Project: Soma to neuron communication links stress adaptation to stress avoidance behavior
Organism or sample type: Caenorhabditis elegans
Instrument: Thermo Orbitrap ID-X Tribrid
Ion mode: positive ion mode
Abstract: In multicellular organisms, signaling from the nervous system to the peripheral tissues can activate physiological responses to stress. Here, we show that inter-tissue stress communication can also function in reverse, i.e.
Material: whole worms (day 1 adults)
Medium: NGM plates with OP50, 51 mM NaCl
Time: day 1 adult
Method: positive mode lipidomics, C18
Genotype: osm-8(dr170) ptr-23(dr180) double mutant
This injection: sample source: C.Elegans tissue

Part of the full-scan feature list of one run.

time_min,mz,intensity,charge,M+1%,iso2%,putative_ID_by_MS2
7.42,900.559,2.0e6,1,52,16,PI 38:6; C47H79O13P [M+NH4]+
7.44,752.522,2.3e7,1,44,12,C42H74NO8P [M+H]+
7.49,760.491,2.0e6,1,50,20,C43H71NO8P+
7.52,740.522,6.3e6,1,45,12,C41H75NO8P+
7.54,778.537,3.5e7,-,-,-,C44H76NO8P [M+H]+
7.54,800.520,1.9e6,1,52,10,C44H76NO8P [M+Na]+
7.62,779.541,1.7e7,1,28,5,
7.62,816.553,4.9e6,1,59,14,C47H79NO8P+
7.64,828.553,1.2e8,1,54,14,C48H78NO8P [M+H]+
7.64,886.606,2.5e6,1,60,19,
7.67,850.535,4.4e6,1,52,16,C48H78NO8P [M+Na]+
7.80,786.506,2.1e6,1,52,-,C45H73NO8P+
7.90,792.553,3.3e6,1,52,13,C45H79NO8P+
7.92,728.522,4.2e6,1,46,12,C40H75NO8P+
7.95,862.606,2.7e6,1,59,20,
7.97,826.535,5.1e6,1,52,11,C46H78NO8P [M+Na]+
8.02,804.553,1.6e8,1,52,14,C46H79NO8P+
8.02,830.568,1.1e7,1,52,16,
8.08,716.522,6.1e6,1,43,11,C39H74NO8P [M+H]+
8.10,766.537,8.3e7,1,47,12,
8.10,788.520,3.4e6,1,45,11,
8.10,824.591,1.6e6,1,56,18,
8.15,754.537,1.3e7,1,46,12,
8.25,413.399,5.1e6,1,28,4,C26H53O3+
8.46,852.550,4.4e6,1,50,15,
8.46,888.622,2.6e6,1,57,16,
8.48,830.569,1.0e8,1,54,15,
8.48,704.522,4.4e6,1,44,12,C38H74NO8P [M+H]+
8.53,780.553,2.7e7,1,48,14,C44H78NO8P [M+H]+
8.58,568.457,5.2e6,1,36,7,
8.58,762.506,3.3e6,1,48,-,C43H73NO8P+
8.61,742.538,2.0e7,1,46,11,C41H76NO8P [M+H]+
8.63,724.491,1.7e6,1,48,-,PE 35:5; C40H70NO8P [M+H]+
8.66,754.538,6.9e6,1,47,12,
8.79,828.551,1.8e6,1,51,-,C46H80NO8P [M+Na]+
8.81,806.568,4.7e7,1,50,14,C46H81NO8P+
8.86,792.553,1.6e8,1,49,13,C45H79NO8P+
8.86,814.535,4.3e6,1,54,14,C45H78NO8P [M+Na]+
8.89,850.606,1.9e6,1,56,18,
8.91,830.569,1.5e7,1,53,16,
8.91,689.559,3.1e6,1,44,12,
8.94,818.569,4.2e6,1,52,16,C47H80NO8P [M+H]+
8.96,730.538,1.5e7,1,46,12,C40H77NO8P+
8.96,692.522,2.3e6,1,41,9,PC 29:0; C37H74NO8P [M+H]+
9.06,788.522,1.8e6,1,53,-,C45H75NO8P+
9.11,768.553,2.6e7,1,47,13,
9.19,756.553,3.1e7,1,47,12,PC 34:3; C42H78NO8P [M+H]+
9.19,778.536,2.0e6,1,49,-,
9.22,718.538,7.9e6,1,44,10,
9.24,902.575,3.5e6,1,53,17,PI 38:5; C47H81O13P [M+NH4]+
9.34,730.538,1.1e7,1,48,13,C40H77NO8P+
9.34,468.441,4.2e6,1,30,5,
9.37,832.584,2.4e7,1,55,16,C48H82NO8P [M+H]+
9.37,794.569,4.7e6,1,52,15,C45H80NO8P [M+H]+
9.39,768.553,4.6e7,1,48,13,
9.39,425.435,3.2e6,1,31,6,C28H57O2+
9.42,780.553,3.8e7,1,49,14,C44H78NO8P [M+H]+
9.44,750.507,2.0e6,1,45,-,PE 37:6; C42H72NO8P [M+H]+
9.49,806.530,2.2e6,1,43,-,
9.49,806.519,1.7e6,1,65,-,
9.52,806.568,2.5e8,1,52,14,C46H81NO8P+
9.55,756.553,9.8e6,1,48,12,C42H78NO8P [M+H]+
9.55,828.551,4.9e6,1,49,14,C46H80NO8P [M+Na]+
9.57,864.622,2.2e6,1,54,16,
9.65,782.569,5.5e7,1,47,13,
9.65,804.551,2.1e6,1,46,-,
9.70,744.553,4.4e7,1,46,11,
9.70,706.538,4.5e6,1,43,9,C38H76NO8P [M+H]+
9.70,759.587,2.4e6,1,45,12,
9.70,766.536,1.7e6,1,44,-,C41H78NO8P [M+Na]+
9.72,794.569,4.2e7,1,50,14,C45H80NO8P [M+H]+
9.72,816.551,1.7e6,1,47,-,
9.80,820.585,1.6e6,1,55,15,C47H82NO8P [M+H]+
9.82,718.538,9.4e6,1,44,10,
9.88,832.585,3.2e7,1,53,15,C48H82NO8P [M+H]+
9.88,854.566,1.9e6,1,53,17,
9.90,792.553,2.4e6,1,49,-,C45H79NO8P+
10.05,744.553,4.5e7,1,45,12,C41H78NO8P [M+H]+
10.05,756.553,8.0e6,1,49,13,C42H78NO8P [M+H]+
10.08,738.506,1.2e7,1,47,12,C41H73NO8P+
10.13,782.569,5.5e7,1,48,12,
10.13,804.551,1.8e6,-,-,-,
10.13,840.622,1.6e6,1,50,14,
10.15,764.522,2.0e7,1,46,13,PE 38:6; C43H74NO8P [M+H]+
10.23,794.569,6.6e7,1,50,13,C45H80NO8P [M+H]+
10.23,816.551,2.4e6,1,49,12,
10.23,852.622,1.6e6,1,57,17,
10.28,770.569,2.5e7,1,46,12,C43H80NO8P [M+H]+
10.28,678.509,2.8e6,1,47,13,C43H68NO5+
10.36,702.507,2.1e6,1,44,7,PE 33:2; C38H72NO8P [M+H]+
10.41,808.584,8.9e7,1,50,14,
10.43,830.566,4.4e6,1,51,15,
10.43,866.637,2.8e6,1,57,18,
10.48,676.491,1.8e6,1,38,-,PE 31:1; C36H70NO8P [M+H]+
10.56,792.551,3.9e6,1,48,-,
10.56,441.430,1.8e6,1,25,5,C28H57O3+
10.59,770.569,1.3e8,1,47,12,C43H81NO8P+
10.59,732.553,3.1e7,1,44,11,
10.59,794.569,1.2e7,1,51,-,C45H81NO8P+
10.64,738.646,2.5e7,1,44,11,
10.64,828.622,2.3e6,1,52,-,
10.71,714.507,3.9e6,1,43,11,PE 34:3; C39H72NO8P [M+H]+
10.74,702.507,2.2e6,1,47,13,PE 33:2; C38H72NO8P [M+H]+
10.79,740.522,4.7e6,1,52,12,C41H75NO8P+
10.81,758.569,4.8e7,1,47,12,C42H81NO8P+
10.81,780.551,2.2e6,1,43,-,C42H80NO8P [M+Na]+
10.84,834.600,1.5e7,1,52,16,C48H85NO8P+
10.89,752.522,1.7e7,1,46,13,PE 37:5; C42H74NO8P [M+H]+
10.94,782.569,8.4e6,1,52,14,
10.96,830.566,2.5e6,1,51,16,
10.96,866.638,2.0e6,1,54,19,
10.99,808.585,5.8e7,1,52,14,
10.99,586.438,1.8e6,1,40,11,
11.07,820.584,1.3e8,1,52,14,C47H82NO8P [M+H]+
11.09,842.566,3.8e6,1,58,16,C47H82NO8P [M+Na]+
11.09,878.637,2.6e6,1,52,16,
11.12,766.538,2.5e6,1,50,15,PE 38:5; C43H76NO8P [M+H]+
11.22,796.584,4.2e7,1,49,13,C45H83NO8P+
11.22,818.566,2.0e6,1,47,-,
11.24,758.569,3.0e7,1,46,12,C42H81NO8P+
11.27,720.553,4.0e6,1,46,12,C39H79NO8P+
11.27,728.522,2.4e6,1,42,12,
11.29,752.522,7.0e6,1,48,13,PE 37:5; C42H74NO8P [M+H]+
11.32,690.506,3.2e6,1,47,11,
11.34,784.584,1.4e8,1,50,13,
11.37,806.566,4.3e6,1,46,-,
11.40,746.569,3.5e7,1,45,11,C41H80NO8P [M+H]+
11.40,842.637,2.3e6,1,50,16,
11.45,834.600,2.3e6,1,53,16,C48H85NO8P+
11.47,822.600,2.4e6,1,55,17,C47H85NO8P+
11.52,716.522,2.8e6,1,42,10,PE 34:2; C39H74NO8P [M+H]+
11.57,758.569,1.0e8,1,46,12,C42H81NO8P+
11.57,780.551,4.3e6,1,46,12,C42H80NNaO8P+
11.57,728.522,2.5e6,1,50,13,
11.60,816.622,2.6e6,1,53,14,
11.65,740.523,2.8e6,1,41,11,PE 36:4; C41H74NO8P [M+H]+
11.70,766.538,3.4e6,1,50,-,PE 38:5; C43H76NO8P [M+H]+
11.75,796.584,2.8e7,1,49,13,C45H83NO8P+
11.75,778.538,2.9e6,1,48,-,C44H77NO8P+
11.75,658.598,2.1e6,1,41,10,
11.75,469.498,1.7e6,1,36,-,
11.78,834.600,5.8e6,1,54,16,C48H85NO8P+
11.80,613.540,6.9e6,1,41,10,C37H73O6+
11.80,630.567,1.6e6,1,37,8,
11.83,753.613,1.5e8,1,44,10,
11.83,808.584,2.3e7,1,51,-,
11.83,775.594,4.1e6,1,37,12,
11.85,752.606,9.1e6,-,-,-,
11.88,811.666,2.1e6,1,46,-,
11.88,754.538,2.1e6,1,44,12,
12.00,810.600,5.5e7,1,52,14,C46H85NO8P+
12.00,716.522,5.2e6,1,44,12,C39H75NO8P+
12.00,832.582,2.1e6,1,50,-,
12.00,868.653,1.7e6,1,54,18,
12.05,822.600,3.0e7,1,53,15,C47H85NO8P+
12.08,742.538,1.2e7,1,46,11,PE 36:3; C41H76NO8P [M+H]+
12.10,704.522,2.6e6,1,44,10,PE 33:1; C38H74NO8P [M+H]+
12.16,734.569,6.7e6,1,47,11,
12.21,796.585,2.7e6,1,52,-,C45H83NO8P+
12.26,746.569,1.3e7,1,46,12,C41H80NO8P [M+H]+
12.31,716.522,4.1e6,1,47,12,PE 34:2; C39H74NO8P [M+H]+
12.36,772.584,1.8e8,1,47,12,C43H82NO8P [M+H]+
12.41,794.566,5.2e6,1,50,12,
12.41,630.566,3.0e6,1,46,12,C37H76NO6+
12.41,483.477,1.6e6,1,28,8,C31H63O3+
12.43,830.638,3.2e6,1,53,16,
12.46,836.616,2.6e6,1,57,17,
12.48,754.538,3.5e6,1,46,12,C42H77NO8P+
12.56,784.584,3.3e6,1,48,15,
12.59,766.538,2.0e7,1,48,-,PE 38:5; C43H76NO8P [M+H]+
12.61,806.605,1.8e6,1,50,14,C47H84NO7P [M+H]+
12.69,822.600,3.4e7,1,52,15,C47H85NO8P+
12.69,844.582,1.9e6,1,53,15,C47H84NO8P [M+Na]+
12.69,742.538,1.9e6,1,49,12,PE 36:3; C41H76NO8P [M+H]+
12.76,768.554,2.9e6,1,50,12,
12.82,836.616,1.8e6,1,51,16,
12.84,758.569,1.8e6,1,47,-,C42H80NO8P [M+H]+
12.87,730.538,7.6e6,1,46,12,PE 35:2; C40H76NO8P [M+H]+
12.87,810.600,6.3e6,1,52,14,C46H84NO8P [M+H]+
12.89,692.522,1.6e6,1,38,11,PE 32:0; C37H74NO8P [M+H]+
12.94,792.590,1.9e6,1,54,-,PC O-38:6; C46H82NO7P [M+H]+
13.02,820.582,2.5e6,1,52,-,C45H84NNaO8P+
13.04,798.600,5.6e7,1,50,14,C45H85NO8P+
13.04,704.522,5.5e6,1,44,11,
13.04,856.653,2.2e6,1,54,15,
13.09,760.584,3.1e7,1,47,12,C42H82NO8P [M+H]+
13.12,730.538,8.3e6,1,49,13,PE 35:2; C40H76NO8P [M+H]+
13.17,786.600,1.2e8,1,50,13,C44H85NO8P+
13.22,808.582,4.0e6,1,51,-,
13.22,844.653,3.0e6,1,51,15,
13.32,742.538,2.9e6,1,44,11,PE 36:3; C41H76NO8P [M+H]+
13.45,780.553,2.2e6,1,48,-,C44H79NO8P+
13.47,794.605,2.8e6,1,53,14,PC O-38:5; C46H84NO7P [M+H]+
13.53,810.600,5.6e6,1,56,-,PC 38:4; C46H84NO8P [M+H]+
13.58,756.553,2.8e6,1,44,12,PE 37:3; C42H78NO8P [M+H]+
13.60,760.585,5.3e6,1,49,13,C42H82NO8P [M+H]+
13.60,768.553,3.2e6,1,49,14,
13.60,848.616,2.0e6,1,52,13,C49H86NO8P [M+H]+
13.65,812.616,1.5e7,1,53,15,C46H86NO8P [M+H]+
13.68,644.525,1.9e6,1,48,11,DG 37:6; C40H66O5 [M+NH4]+
